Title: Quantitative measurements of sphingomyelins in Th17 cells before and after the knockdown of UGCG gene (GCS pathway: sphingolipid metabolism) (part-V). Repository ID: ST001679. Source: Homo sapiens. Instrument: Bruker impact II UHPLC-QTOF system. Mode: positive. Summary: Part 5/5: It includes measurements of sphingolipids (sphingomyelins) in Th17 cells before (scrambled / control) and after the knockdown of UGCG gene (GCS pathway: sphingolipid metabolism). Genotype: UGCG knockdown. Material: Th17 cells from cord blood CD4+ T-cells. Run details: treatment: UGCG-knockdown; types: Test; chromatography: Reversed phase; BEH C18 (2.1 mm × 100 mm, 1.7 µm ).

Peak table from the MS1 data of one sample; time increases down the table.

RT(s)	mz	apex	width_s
376	761.716	1.2e3	5
376	734.992	1.1e3	3
376	761.883	1.1e3	4
376	759.817	1.0e3	3
376	778.534	9.6e2	3
376	759.627	9.2e2	8
376	763.797	8.6e2	4
377	880.455	3.5e3	6
377	757.050	2.8e3	4
377	734.770	2.8e3	4
377	816.547	2.5e3	5
377	857.495	2.1e3	4
377	838.551	2.1e3	7
377	856.495	1.9e3	4
377	986.520	1.6e3	7
377	734.908	1.5e3	3
377	735.393	1.4e3	4
377	734.338	1.4e3	5
377	843.486	1.3e3	3
377	856.445	1.1e3	3
377	734.194	9.9e2	3
377	792.040	9.7e2	2
377	976.485	9.3e2	3
377	1003.473	9.2e2	3
377	763.001	8.8e2	4
377	735.144	8.6e2	3
377	882.455	3.0e3	6
377	854.537	2.2e3	5
377	855.500	2.0e3	5
377	906.413	1.3e3	5
377	733.504	1.1e3	30
377	841.609	1.0e3	9
377	911.469	9.8e2	4
377	765.496	8.0e2	6
378	864.473	4.5e3	5
378	748.522	3.6e3	5
378	1072.295	1.8e3	4
378	739.543	1.5e3	9
378	872.417	1.3e3	5
378	896.384	1.1e3	6
378	788.460	1.0e3	6
378	789.466	9.9e2	15
378	712.285	4.8e3	4
378	845.531	1.6e3	5
378	904.413	1.2e3	6
378	639.436	9.6e2	3
378	554.454	9.3e2	2
378	822.629	7.9e2	4
379	830.471	4.6e3	4
379	627.531	3.8e3	4
379	806.505	3.7e3	5
379	719.598	3.1e3	3
379	828.487	1.6e3	3
379	894.388	1.5e3	5
379	819.597	1.3e3	11
379	861.508	1.1e3	6
379	805.539	9.8e2	4
379	793.538	9.0e2	5
380	812.515	4.9e3	4
380	892.292	4.1e3	5
380	746.620	3.6e3	5
380	852.452	2.8e3	4
380	783.633	2.7e3	6
380	679.476	1.5e3	31
380	667.451	1.0e3	8
380	880.496	9.5e2	3
380	592.411	8.8e2	4
380	776.554	4.8e3	5
380	796.617	4.6e3	6
380	868.426	2.7e3	5
380	596.568	2.7e3	4
380	600.437	2.0e3	4
380	502.370	9.3e2	4
380	284.292	8.9e2	5
380	660.487	8.4e2	3
380	377.324	8.3e2	4
381	905.764	2.8e3	4
381	641.464	1.5e3	4
381	371.098	8.3e2	6
381	643.467	7.9e2	3
381	551.383	4.8e3	6
381	453.264	1.5e3	3
381	579.416	9.8e2	4
381	447.343	8.5e2	4
381	770.403	7.6e2	10
382	581.558	4.4e3	5
382	619.514	3.3e3	5
382	535.408	2.6e3	6
382	618.625	1.1e3	3
382	687.454	2.3e3	4
382	793.524	2.3e3	6
382	402.282	1.8e3	5
382	737.541	1.8e3	33
382	821.592	1.3e3	8
382	529.457	1.0e3	3
382	244.876	9.2e2	4
383	809.648	4.7e3	8
383	357.299	2.0e3	4
383	757.617	2.0e3	8
383	828.453	1.9e3	6
